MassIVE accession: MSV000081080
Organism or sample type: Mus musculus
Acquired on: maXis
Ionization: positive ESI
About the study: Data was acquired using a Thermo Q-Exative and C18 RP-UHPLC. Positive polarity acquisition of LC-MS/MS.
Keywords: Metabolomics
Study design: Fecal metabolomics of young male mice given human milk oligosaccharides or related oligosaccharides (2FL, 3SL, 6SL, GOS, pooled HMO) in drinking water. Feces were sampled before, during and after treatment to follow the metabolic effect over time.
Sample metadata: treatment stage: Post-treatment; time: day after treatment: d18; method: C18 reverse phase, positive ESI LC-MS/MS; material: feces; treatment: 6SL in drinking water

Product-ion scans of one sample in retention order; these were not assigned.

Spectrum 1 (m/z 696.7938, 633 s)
peak_mz: 696.794,648.429,648.764,648.096,505.325,649.103,395.244,438.786,447.285,366.223,621.409,419.253,477.296,563.368,511.328,677.442,424.261,117.088,482.806,651.427,535.336,429.263,679.453,380.239,409.256,351.720
Relative: 100.0,5.8,4.0,3.1,2.1,2.0,1.8,1.8,1.8,1.6,1.5,1.4,1.3,1.3,1.3,1.2,1.2,1.2,1.2,1.1,1.0,1.0,1.0,0.9,0.9,0.9

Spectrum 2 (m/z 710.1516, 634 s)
peak_mz: 663.104,475.296,662.768,447.285,446.277,496.323,117.088,389.244,438.281,621.407,663.439,475.803,380.238,233.173,533.339,409.767,347.197,405.241,433.268,563.364,679.449,371.231,706.458,175.129,504.316,663.775,695.439,489.301
Relative: 100.0,91.2,78.7,77.5,66.4,66.0,62.4,58.4,56.2,55.8,55.4,52.9,50.9,49.9,48.5,46.6,46.0,45.4,45.4,45.4,43.4,41.4,41.4,40.8,40.4,39.4,39.4,39.0

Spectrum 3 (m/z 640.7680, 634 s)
peak_mz: 409.262,438.280,389.245,447.287,467.302,380.239,496.319,117.089,313.195,371.235,505.325,175.131,525.341,351.220,621.408,467.805,380.739,438.782,331.204,409.764,563.370,503.314,186.121,525.846,554.365,497.326,342.219,468.301
Relative: 100.0,94.0,92.9,92.6,91.0,76.7,75.0,67.1,58.6,51.4,47.6,45.9,40.5,40.3,38.2,38.2,33.9,33.3,33.3,32.2,31.9,31.6,31.2,30.8,30.7,26.5,26.0,25.9

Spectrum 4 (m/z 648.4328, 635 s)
peak_mz: 648.434,447.286,645.668,389.246,645.916,621.409,563.370,505.327,438.279,409.259,645.421,467.299,380.238,646.166,117.090,496.323,371.232,448.286,467.800,313.195,438.784,351.220,390.248,331.208
Relative: 100.0,2.2,2.0,1.5,1.4,1.3,1.3,1.3,1.2,1.1,1.0,0.9,0.8,0.8,0.8,0.8,0.7,0.7,0.7,0.6,0.6,0.5,0.5,0.5

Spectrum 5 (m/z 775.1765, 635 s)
peak_mz: 775.178,726.474,726.807,711.803,726.146,438.282,727.141,497.320,328.204,453.291,711.466,175.129,133.082,87.045,697.802,526.326,728.132,389.236,395.241,117.089,737.485,772.729,439.272,483.799,518.330,438.785,409.262,446.285
Relative: 100.0,5.8,4.8,4.6,3.4,3.2,2.8,2.3,2.2,2.1,2.0,2.0,1.9,1.9,1.9,1.8,1.8,1.8,1.7,1.7,1.7,1.6,1.6,1.5,1.5,1.5,1.4,1.4

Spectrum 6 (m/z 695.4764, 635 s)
peak_mz: 648.430,648.098,648.762,649.102,447.286,117.090,453.284,482.306,505.328,679.450,380.241,424.263,535.335,438.281,395.243,389.246,477.296,467.305,467.799,563.367,361.218,453.793,651.424,335.208,380.745,419.256,395.747,409.259
Relative: 100.0,88.2,60.2,33.0,32.9,31.3,30.3,26.4,25.4,25.3,23.1,21.1,20.3,20.2,19.8,19.0,18.5,17.9,17.7,17.3,17.2,16.7,16.3,16.2,15.8,15.5,15.5,15.2

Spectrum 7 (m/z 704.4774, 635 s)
peak_mz: 662.766,648.429,388.235,648.096,648.763,475.302,504.319,417.258,682.455,447.284,446.781,496.321,467.304,446.278,380.238,409.260,702.458,505.322,117.088,682.122,389.245,525.360,591.390,186.122,438.283,405.237,388.744,533.344
Relative: 100.0,96.7,89.5,89.0,86.3,83.1,77.1,76.8,74.5,69.6,68.1,66.4,66.0,61.1,60.2,57.9,57.4,51.9,51.6,49.1,45.0,44.9,44.6,41.3,41.1,39.5,39.4,38.7

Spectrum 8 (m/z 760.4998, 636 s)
peak_mz: 760.503,712.137,711.802,711.472,712.475,648.090,648.764,648.430,696.787,424.267,117.089,417.262,697.488,697.124,133.081,395.249,504.322,424.761,697.471,697.802,649.083,562.870,447.284,713.443,667.424,649.101,695.439,405.239
Relative: 100.0,8.3,7.4,4.9,3.1,3.0,3.0,3.0,2.6,2.4,2.4,2.3,1.9,1.9,1.9,1.8,1.7,1.7,1.7,1.6,1.6,1.5,1.5,1.5,1.5,1.4,1.4,1.4

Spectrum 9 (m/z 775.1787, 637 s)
peak_mz: 775.181,541.335,697.131,389.243,726.480,438.278,467.305,447.293,186.119,439.281,696.795,496.825,726.146,367.216,525.350,599.384,738.496,765.006,497.321,711.471,505.326,653.403,570.857,133.082,397.239,403.241,396.238,648.087
Relative: 100.0,3.0,3.0,2.0,1.8,1.5,1.5,1.5,1.4,1.4,1.4,1.4,1.4,1.3,1.3,1.2,1.2,1.1,1.1,1.1,1.1,1.1,1.1,1.1,1.1,1.1,1.1,1.1

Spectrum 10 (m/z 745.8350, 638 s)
peak_mz: 745.835,697.469,697.134,696.800,697.802,482.310,698.138,115.075,511.329,497.823,651.424,726.141,194.120,723.472,477.303,205.142,381.228,555.360,256.155,497.318,526.331,333.188,373.231,744.140,395.744,704.200,433.278,721.479
Relative: 100.0,10.7,8.9,8.8,2.7,2.3,2.3,1.9,1.8,1.6,1.6,1.6,1.4,1.4,1.3,1.3,1.3,1.3,1.3,1.3,1.3,1.2,1.2,1.2,1.2,1.2,1.2,1.1

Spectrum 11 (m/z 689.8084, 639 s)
peak_mz: 424.270,447.285,453.292,438.286,648.103,648.441,424.768,511.335,389.246,482.310,496.325,117.090,409.265,467.309,511.832,505.332,419.259,361.217,337.210,313.197,373.234,431.280,402.257,540.354,648.766,563.369,453.793,621.407
Relative: 100.0,96.3,84.4,74.3,74.3,73.9,65.9,65.7,64.2,60.5,59.3,58.6,58.5,58.2,57.0,53.5,52.2,52.1,51.8,49.6,49.2,48.9,47.4,46.7,45.2,44.5,43.9,41.3

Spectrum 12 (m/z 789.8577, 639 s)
peak_mz: 789.857,745.836,745.497,746.171,696.805,697.133,746.507,697.469,731.494,697.811,380.238,679.453,563.359,438.294,731.164,447.284,389.238,534.832,746.827,195.108,697.226,730.827,563.870,496.822,313.693,682.126,786.545,786.842
Relative: 100.0,34.8,24.0,18.4,11.0,8.7,8.1,6.8,5.6,5.3,5.2,5.2,5.2,5.1,4.9,4.8,4.6,4.6,4.5,4.4,3.8,3.8,3.7,3.7,3.7,3.7,3.6,3.6

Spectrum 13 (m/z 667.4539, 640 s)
peak_mz: 667.455,648.441,648.106,648.780,563.379,447.298,467.307,380.250,438.288,664.119,496.324,117.091,467.804,389.252,621.423,409.270,505.338,506.340,371.247,291.222,233.172,649.107,525.356,272.190,663.780,437.277
Relative: 100.0,6.6,5.0,4.6,4.2,4.0,3.8,3.8,3.3,3.3,2.8,2.7,2.4,2.4,2.4,2.4,2.4,2.1,2.1,2.1,2.1,2.0,1.9,1.9,1.9,1.8

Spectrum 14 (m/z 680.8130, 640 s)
peak_mz: 373.238,447.296,431.283,467.308,505.336,409.268,389.252,117.091,375.233,678.697,563.376,607.403,402.261,621.420,433.280,460.301,518.347,678.941,380.250,175.134,496.328,576.384,491.329,665.447,438.290,460.810,549.362,489.322
Relative: 100.0,97.8,80.8,79.6,66.6,63.4,62.3,54.8,51.4,51.0,49.6,49.2,47.1,45.2,43.8,42.5,42.2,41.8,40.8,40.4,39.2,38.8,38.5,38.1,37.8,37.7,36.9,33.3

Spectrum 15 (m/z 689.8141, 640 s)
peak_mz: 648.445,453.290,424.272,667.107,438.294,117.091,395.250,460.301,667.789,375.234,496.334,668.120,467.812,482.314,667.452,433.279,687.797,409.265,648.113,431.285,380.244,477.309,511.336,489.821,447.296,313.199,687.464,525.352
Relative: 100.0,60.6,57.7,52.9,51.6,50.3,49.7,49.3,47.3,46.2,45.9,45.4,44.2,44.2,44.2,42.6,42.3,41.3,40.9,40.6,39.9,39.7,37.3,37.0,36.8,36.5,35.6,35.3

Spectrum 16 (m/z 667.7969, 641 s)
peak_mz: 667.797,467.312,648.119,389.256,438.294,117.092,621.425,409.270,380.248,505.339,467.818,554.382,438.793,648.786,447.297,108.088,496.333,233.177,563.387,175.136,351.226,649.125,409.779,648.448
Relative: 100.0,4.3,3.3,3.0,2.7,2.3,2.3,2.3,1.9,1.9,1.7,1.6,1.6,1.5,1.5,1.3,1.3,1.3,1.2,1.2,1.1,1.1,1.0,1.0

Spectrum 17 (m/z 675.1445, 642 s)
peak_mz: 489.328,402.264,433.282,447.297,467.316,117.092,409.271,389.255,380.250,491.335,438.296,496.335,460.306,375.241,431.285,605.411,373.247,496.833,518.347,373.744,489.829,175.136,525.357,468.320,409.771,380.755,429.290,467.811
Relative: 100.0,94.9,90.3,89.1,87.3,86.3,82.2,81.1,79.2,73.3,71.8,64.7,64.3,57.7,50.9,50.4,47.9,46.8,44.0,43.2,41.5,40.8,39.9,39.6,39.2,39.0,38.1,37.2

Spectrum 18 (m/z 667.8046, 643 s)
peak_mz: 667.806,505.348,563.388,409.272,447.304,389.260,467.320,438.297,621.434,467.817,438.802,351.232,496.343,157.105,117.092,175.136,648.460,525.865,448.307,622.436,233.180,157.126,525.365,409.781,380.257,371.248,506.352,649.123
Relative: 100.0,2.4,2.2,2.2,2.2,2.0,1.8,1.7,1.5,1.5,1.4,1.3,1.2,1.1,1.1,1.1,1.0,1.0,1.0,1.0,1.0,1.0,1.0,0.9,0.9,0.9,0.9,0.9

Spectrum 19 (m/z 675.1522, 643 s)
peak_mz: 438.298,402.268,491.332,433.289,447.306,505.352,460.310,431.285,175.136,313.207,409.276,117.094,375.250,467.321,389.260,467.820,371.249,409.777,373.246,489.330,525.359,518.352,219.167,115.078,351.237,380.254,547.375,492.341
Relative: 100.0,59.7,57.1,56.2,56.1,51.0,50.7,50.1,48.4,48.2,48.1,47.1,45.8,45.5,44.5,41.7,37.5,37.5,37.1,34.7,34.7,33.9,32.1,31.0,29.9,29.9,29.9,28.3

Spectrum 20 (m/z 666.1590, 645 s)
peak_mz: 447.307,438.303,505.353,467.323,389.266,621.437,409.282,380.259,438.803,563.394,496.349,331.221,409.782,496.845,554.391,313.211,525.865,117.094,351.235,448.314,467.824,371.248,439.301,564.400,233.182
Relative: 100.0,90.7,89.2,79.7,77.2,75.5,69.6,65.2,59.9,58.2,54.9,51.9,51.8,49.0,43.8,42.6,42.6,41.7,41.3,40.9,39.4,31.8,30.4,28.6,27.5

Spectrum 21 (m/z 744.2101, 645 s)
peak_mz: 740.519,409.284,439.291,696.829,467.324,117.096,380.256,739.510,381.250,468.312,389.264,439.798,467.827,667.482,371.258,681.472,526.362,157.106,679.480,555.382,737.529,740.848,410.274,741.182,505.353,621.437,496.343,741.011
Relative: 100.0,62.9,61.4,59.0,56.2,55.5,49.5,49.5,48.8,47.3,43.7,42.1,42.1,41.1,39.8,39.1,39.0,37.5,37.1,36.6,36.3,35.6,35.0,33.9,32.8,32.3,32.1,31.4

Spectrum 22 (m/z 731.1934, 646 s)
peak_mz: 731.194,505.353,475.328,389.268,682.826,417.280,447.311,667.481,682.497,504.843,695.482,682.159,667.821,438.303,380.262,431.800,446.806,409.283,446.305,620.443,475.835,621.448,359.237,186.130,405.263,504.345,679.478,467.332
Relative: 100.0,1.6,1.5,1.5,1.4,1.4,1.2,1.0,1.0,1.0,1.0,0.9,0.9,0.9,0.9,0.9,0.8,0.8,0.8,0.8,0.8,0.8,0.7,0.7,0.7,0.7,0.7,0.7

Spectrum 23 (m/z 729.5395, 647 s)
peak_mz: 682.495,682.154,417.281,504.347,446.305,409.282,389.266,682.826,679.482,117.096,505.356,447.310,562.392,533.874,463.308,621.445,482.333,667.482,475.827,313.215,563.398,683.164,475.325,388.261,521.352,453.309,467.327,591.925
Relative: 100.0,89.7,56.0,55.2,51.3,49.0,47.4,46.6,41.4,39.9,37.0,36.6,35.8,34.2,33.9,33.5,32.9,32.8,31.0,30.7,30.1,30.0,29.3,29.1,28.4,28.0,28.0,27.8

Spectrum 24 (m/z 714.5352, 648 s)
peak_mz: 667.485,667.820,668.154,711.847,668.485,668.821,447.314,395.270,511.357,496.355,482.834,409.288,453.313,438.306,651.464,505.356,371.260,351.242,380.265,679.494,569.403,482.333,535.369,424.798,540.376,621.447
Relative: 100.0,89.0,69.2,21.2,20.9,19.6,17.0,15.3,13.5,12.9,12.5,11.9,11.9,11.8,11.7,11.4,10.9,10.5,10.4,10.4,10.2,10.2,9.8,9.6,9.5,9.5

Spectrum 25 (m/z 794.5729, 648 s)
peak_mz: 794.575,746.207,745.870,731.193,667.482,716.189,716.520,682.510,447.315,668.154,373.244,490.840,525.374,730.490,570.898,496.350,711.504,667.825,731.533,668.473,541.370,562.893,648.452,679.483,410.290,483.328,784.555,512.854
Relative: 100.0,7.2,7.2,6.8,5.1,4.4,4.4,4.3,3.9,3.6,3.2,3.1,3.0,2.9,2.8,2.8,2.8,2.7,2.7,2.6,2.6,2.6,2.6,2.5,2.4,2.4,2.4,2.4

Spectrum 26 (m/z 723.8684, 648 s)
peak_mz: 667.488,667.821,668.158,668.494,359.244,447.310,380.265,721.515,621.441,475.329,563.410,533.368,682.495,351.239,701.845,504.351,117.095,620.943,233.186,463.305,682.162,388.259,702.183,419.277,562.391,504.853,405.271,409.287
Relative: 100.0,69.8,55.0,22.5,20.1,19.9,17.7,16.9,16.8,16.3,15.9,15.7,15.1,14.2,14.0,13.5,13.4,13.3,13.2,13.2,13.2,12.8,12.7,12.5,12.2,12.1,11.9,11.8

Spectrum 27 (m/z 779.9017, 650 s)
peak_mz: 779.904,731.200,731.532,667.493,730.868,716.192,732.542,731.867,667.826,668.165,716.516,533.375,732.206,475.323,511.364,577.395,117.097,417.289,402.281,446.313,388.261,709.502,569.913,777.210,175.144,687.189,776.664,380.266
Relative: 100.0,10.2,8.1,7.5,5.9,5.3,5.2,4.9,3.6,3.2,2.8,2.7,2.4,2.4,2.4,2.3,2.2,2.2,2.1,2.1,2.0,1.9,1.9,1.9,1.8,1.8,1.8,1.8

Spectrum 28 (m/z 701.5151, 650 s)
peak_mz: 701.515,682.500,682.164,409.285,157.130,460.322,447.318,697.838,117.096,175.143,433.305,373.260,429.306,331.228,665.495,157.109,409.787,99.085,158.971,273.203,505.365,563.404,605.942,679.497,496.347,108.092,517.365
Relative: 100.0,6.5,3.7,3.1,2.9,2.9,2.6,2.6,2.5,2.5,2.5,2.3,2.3,2.2,2.1,2.1,2.0,2.0,2.0,1.9,1.9,1.9,1.9,1.9,1.9,1.9,1.8

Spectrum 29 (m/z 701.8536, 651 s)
peak_mz: 701.854,117.098,682.511,496.362,431.307,108.093,402.287,115.082,547.401,438.324,549.398,409.292,371.265,489.857,679.500,682.162,373.260,492.349,460.331,554.412,665.489,607.437,175.145,505.361,460.827,563.405,525.394,680.500
Relative: 100.0,3.3,2.0,2.0,1.8,1.7,1.6,1.6,1.5,1.5,1.4,1.4,1.4,1.4,1.3,1.3,1.3,1.2,1.2,1.2,1.2,1.2,1.1,1.1,1.1,1.1,1.1,1.0

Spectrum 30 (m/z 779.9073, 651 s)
peak_mz: 779.907,731.209,731.539,667.495,730.878,667.826,716.190,432.303,380.265,343.243,716.528,716.867,389.284,99.088,133.092,729.777,740.787,713.310,410.282,461.316,621.453,702.181,467.340,668.161,574.937,549.395,701.838,764.908
Relative: 100.0,5.8,3.8,3.5,3.2,2.5,2.5,2.3,2.2,1.9,1.9,1.8,1.8,1.8,1.8,1.8,1.6,1.6,1.6,1.5,1.5,1.5,1.5,1.5,1.5,1.4,1.4,1.4

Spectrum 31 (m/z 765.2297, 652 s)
peak_mz: 765.231,716.527,716.863,716.198,717.197,717.865,717.531,745.540,453.317,410.281,729.767,593.425,702.179,489.858,439.303,477.331,391.246,721.544,430.790,535.392,463.325,496.376,569.397,613.952,175.146,711.181,323.214,482.838
Relative: 100.0,15.5,14.7,11.6,6.0,3.0,3.0,2.6,2.6,2.6,2.4,2.4,2.3,2.0,1.9,1.8,1.8,1.8,1.7,1.7,1.7,1.7,1.7,1.6,1.6,1.6,1.5,1.5

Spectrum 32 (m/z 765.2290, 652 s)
peak_mz: 765.228,716.531,716.863,716.192,717.196,453.319,438.317,717.873,475.326,433.297,701.855,540.382,717.532,468.329,334.209,375.259,248.177,431.305,496.355,417.288,746.554,701.521,505.362,569.409,391.253,497.851,381.255,745.878
Relative: 100.0,12.5,10.5,8.6,3.9,3.3,2.4,2.4,2.2,2.1,2.1,2.1,2.1,2.1,2.0,2.0,1.9,1.7,1.7,1.7,1.7,1.7,1.6,1.6,1.6,1.6,1.6,1.5

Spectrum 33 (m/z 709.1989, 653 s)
peak_mz: 453.319,667.829,707.503,667.490,395.274,686.843,668.160,424.296,687.504,686.170,687.168,482.342,389.268,438.312,651.463,453.814,540.390,511.357,511.865,707.175,467.849,172.118,512.368,424.800,375.260,447.318,687.838,505.368
Relative: 100.0,99.7,85.8,82.3,72.1,60.6,55.4,52.5,43.8,40.7,40.2,38.5,38.0,38.0,37.0,35.3,35.3,34.6,33.6,33.4,32.4,31.8,30.1,29.1,28.4,28.2,28.1,27.9

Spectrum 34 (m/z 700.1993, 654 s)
peak_mz: 431.307,380.268,679.499,496.359,697.003,489.349,402.281,438.312,389.275,460.328,467.333,563.407,697.247,373.259,549.396,547.394,447.318,696.743,409.291,460.829,496.858,491.344,115.082,431.805,621.459,489.851,375.257,697.508
Relative: 100.0,83.2,80.4,76.1,75.6,74.5,70.7,70.2,68.5,67.3,66.6,66.0,58.1,53.1,52.4,51.8,50.5,49.8,48.2,46.7,45.4,44.8,42.9,42.6,42.6,42.3,41.5,41.0

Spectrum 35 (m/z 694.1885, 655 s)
peak_mz: 380.269,489.857,431.304,489.349,402.283,467.337,438.814,389.274,438.315,409.291,117.097,431.810,351.242,460.825,518.370,460.324,373.258,375.253,488.343,447.319,607.445,692.506,461.335,364.259,186.135,518.873,496.352,554.396
Relative: 100.0,87.5,82.7,80.3,78.5,74.9,71.2,66.5,65.6,61.0,60.6,59.6,58.4,52.4,52.3,48.3,47.2,45.5,44.6,42.8,41.2,38.8,37.9,37.7,37.5,37.3,37.2,36.4

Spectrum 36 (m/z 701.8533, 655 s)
peak_mz: 701.854,117.098,431.303,433.300,438.816,438.311,447.317,467.333,496.356,621.460,505.363,402.282,409.290,665.483,679.496,375.260,549.394,460.322,460.827,563.412,489.347,525.381,402.781,554.404,389.275,547.392,491.347,518.869
Relative: 100.0,1.4,1.4,1.4,1.2,1.2,1.1,1.1,1.0,1.0,1.0,1.0,0.9,0.9,0.8,0.8,0.8,0.7,0.7,0.7,0.7,0.7,0.7,0.7,0.7,0.7,0.7,0.6

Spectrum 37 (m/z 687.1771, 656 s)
peak_mz: 687.177,447.318,380.268,117.098,667.828,409.290,496.355,685.489,621.456,505.368,679.505,380.764,467.336,438.311,563.414,680.503,667.488,389.272,186.136,525.384,668.162,175.143,157.111,233.188,524.383,438.815,506.365
Relative: 100.0,2.1,2.0,1.9,1.9,1.8,1.8,1.8,1.6,1.6,1.4,1.2,1.2,1.1,1.1,1.1,1.0,1.0,1.0,1.0,1.0,0.9,0.9,0.8,0.8,0.7,0.7

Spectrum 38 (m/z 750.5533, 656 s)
peak_mz: 750.554,702.185,701.853,702.517,701.517,687.175,446.313,686.840,496.356,621.460,687.505,417.289,702.863,703.186,395.272,482.345,511.360,533.376,505.370,489.348,730.869,438.320,475.339,467.339,503.347,506.361,703.579,233.187
Relative: 100.0,8.3,6.2,6.0,3.4,2.5,2.4,2.4,2.3,1.7,1.6,1.5,1.5,1.5,1.5,1.5,1.5,1.4,1.4,1.3,1.3,1.3,1.3,1.3,1.3,1.2,1.2,1.2

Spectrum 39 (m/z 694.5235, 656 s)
peak_mz: 431.306,447.318,373.257,489.355,402.281,467.337,380.269,460.333,409.291,438.819,117.098,389.272,505.365,547.396,351.247,375.260,438.313,460.831,525.380,518.374,313.218,496.356,490.354,379.257,175.142,467.839,299.202,433.303
Relative: 100.0,86.2,73.8,65.3,65.0,62.9,58.3,52.7,51.1,47.5,46.5,45.0,45.0,43.3,43.0,42.5,42.3,41.4,41.0,39.9,39.4,36.0,35.1,34.7,34.0,33.4,33.2,32.4

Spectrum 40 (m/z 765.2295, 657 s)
peak_mz: 765.229,701.514,439.804,717.536,410.277,439.306,496.860,496.364,381.262,525.378,613.446,702.183,389.270,679.492,716.863,717.204,687.518,739.533,475.335,447.323,342.239,555.383,483.341,686.833,526.372,621.441,497.346,687.834
Relative: 100.0,2.8,2.2,1.8,1.6,1.4,1.3,1.3,1.3,1.2,1.2,1.2,1.1,1.1,1.1,1.1,1.1,1.1,1.1,1.1,1.1,1.1,1.1,1.1,1.0,1.0,1.0,1.0

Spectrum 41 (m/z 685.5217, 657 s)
peak_mz: 447.318,380.270,467.334,563.407,621.453,679.496,117.097,389.276,438.311,505.364,496.355,331.228,409.291,186.135,351.245,438.814,313.217,496.859,682.835,525.383,525.889,467.837,682.503,409.788,351.751,175.143,554.405,622.457
Relative: 100.0,84.3,80.1,71.2,66.2,63.6,61.7,61.5,61.2,58.7,54.5,53.1,52.9,49.8,47.7,45.1,41.8,40.9,39.1,37.8,37.1,35.7,35.1,34.9,33.9,33.7,30.9,30.6

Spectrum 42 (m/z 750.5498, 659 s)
peak_mz: 750.550,702.184,701.848,701.516,475.334,687.176,467.330,446.308,735.533,686.838,702.848,563.407,504.859,438.310,417.290,620.944,702.519,447.321,409.290,438.820,389.269,622.463,505.365,620.445,175.144,679.507,533.374
Relative: 100.0,7.2,4.3,2.4,1.8,1.8,1.7,1.4,1.4,1.4,1.3,1.3,1.3,1.3,1.3,1.3,1.2,1.1,1.1,1.1,1.0,1.0,1.0,1.0,0.9,0.9,0.9

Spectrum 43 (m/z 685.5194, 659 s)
peak_mz: 563.407,679.494,467.334,380.264,447.317,505.361,525.377,389.272,409.288,496.357,438.310,621.451,117.097,371.262,438.812,496.860,175.144,506.364,351.242,409.789,313.214,583.422,682.832,331.229,525.887,554.403,448.318,467.835
Relative: 100.0,93.9,86.8,84.1,83.9,82.0,78.9,78.2,73.1,70.8,70.3,63.2,49.6,48.4,45.3,43.0,41.5,38.9,37.5,35.3,35.2,34.6,34.5,34.3,33.8,32.6,31.8,31.3

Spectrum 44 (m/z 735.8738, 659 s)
peak_mz: 735.874,687.172,686.836,687.507,687.839,688.171,453.318,409.289,419.286,447.320,467.828,496.354,505.359,482.341,366.747,511.862,424.292,395.276,593.409,540.390,716.527,322.224,594.418,233.187,361.242,366.246,437.301,688.507
Relative: 100.0,19.1,13.0,11.8,5.5,3.3,2.9,2.7,2.6,2.5,2.2,2.0,1.9,1.9,1.9,1.8,1.8,1.7,1.6,1.6,1.6,1.6,1.6,1.6,1.6,1.5,1.5,1.5

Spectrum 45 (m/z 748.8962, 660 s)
peak_mz: 701.846,702.184,701.516,737.540,745.876,417.282,745.539,475.328,702.519,467.334,695.495,679.495,389.275,563.399,504.857,540.391,405.266,446.307,447.316,186.132,438.312,359.744,233.186,437.302,745.186,402.280,744.873,746.200
Relative: 100.0,99.5,87.7,38.2,35.6,35.3,31.2,30.1,29.5,29.3,29.3,27.9,26.8,25.2,23.3,23.3,21.7,21.5,20.4,18.8,18.5,18.2,17.4,17.4,17.4,17.3,17.3,17.2

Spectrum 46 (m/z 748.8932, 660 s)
peak_mz: 701.510,701.844,702.178,409.284,533.376,417.284,447.313,424.296,99.087,503.344,446.305,431.303,702.853,504.351,175.139,702.508,186.134,463.308,695.495,389.270,505.357,359.244,679.494,446.816,496.353,438.313,424.798,533.876
Relative: 100.0,91.9,65.8,39.1,38.5,31.8,30.2,28.5,28.0,27.7,27.3,26.1,25.4,25.1,24.3,23.7,23.1,22.7,22.0,21.2,21.1,21.0,20.9,20.6,19.8,19.4,19.1,18.7

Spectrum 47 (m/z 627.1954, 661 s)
peak_mz: 627.193,624.413,625.404,480.323,408.281,597.092,458.304,394.182,253.167,351.248,392.278,332.236,410.285,594.428,421.948,431.289,467.841,483.832,523.319,327.258,329.156,343.240,548.901,581.413,389.758,489.864,511.373,595.408
Relative: 100.0,29.3,19.2,14.8,14.2,14.2,14.0,13.4,13.2,13.2,13.2,13.0,13.0,13.0,12.8,12.6,12.4,12.4,12.2,12.0,11.8,11.8,11.8,11.8,11.7,11.7,11.7,11.7

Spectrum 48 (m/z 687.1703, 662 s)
peak_mz: 687.170,447.315,409.285,438.307,496.351,505.360,389.271,679.493,685.487,380.264,621.448,563.405,525.375,467.331,186.133,371.260,438.812,331.226,448.317,467.831,233.187,622.455
Relative: 100.0,1.3,1.3,1.3,1.3,1.2,1.1,1.0,0.9,0.9,0.8,0.7,0.7,0.7,0.6,0.6,0.6,0.6,0.6,0.5,0.5,0.5

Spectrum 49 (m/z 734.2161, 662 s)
peak_mz: 687.168,686.834,687.500,687.838,482.333,688.171,409.289,511.358,731.524,453.313,505.354,424.293,402.273,389.269,540.382,366.247,511.871,361.234,395.270,380.765,709.502,453.817,598.920,651.465,477.332,547.395,447.315,467.835
Relative: 100.0,75.0,69.2,30.3,13.5,12.7,12.2,12.2,12.2,11.7,10.2,9.9,9.1,8.6,8.3,8.2,8.1,7.9,7.8,7.7,7.6,7.3,7.2,7.0,6.6,6.3,6.2,6.1

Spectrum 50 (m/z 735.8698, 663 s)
peak_mz: 735.870,687.167,687.500,686.830,687.835,467.334,438.306,535.366,733.764,569.416,453.311,482.337,496.350,419.283,438.807,679.491,477.329,117.095,380.265,366.249,496.856,733.516,652.462,344.736,482.834,447.313,115.079,540.388
Relative: 100.0,6.4,5.0,3.0,2.2,1.6,1.4,1.2,1.2,1.2,1.1,1.1,1.1,1.0,1.0,1.0,0.9,0.9,0.9,0.8,0.8,0.8,0.8,0.8,0.8,0.8,0.8,0.8

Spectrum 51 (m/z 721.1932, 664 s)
peak_mz: 721.194,701.505,701.838,402.279,344.238,621.447,215.154,313.209,438.317,719.011,460.317,447.313,547.382,702.187,409.282,431.296,691.474,702.518,175.139,157.126,496.347,547.892,429.307,665.474,719.528,681.475
Relative: 100.0,7.5,6.7,3.6,3.4,3.3,2.9,2.9,2.8,2.8,2.7,2.7,2.5,2.4,2.4,2.3,2.3,2.3,2.2,2.2,2.2,2.2,2.2,2.1,2.0,1.9
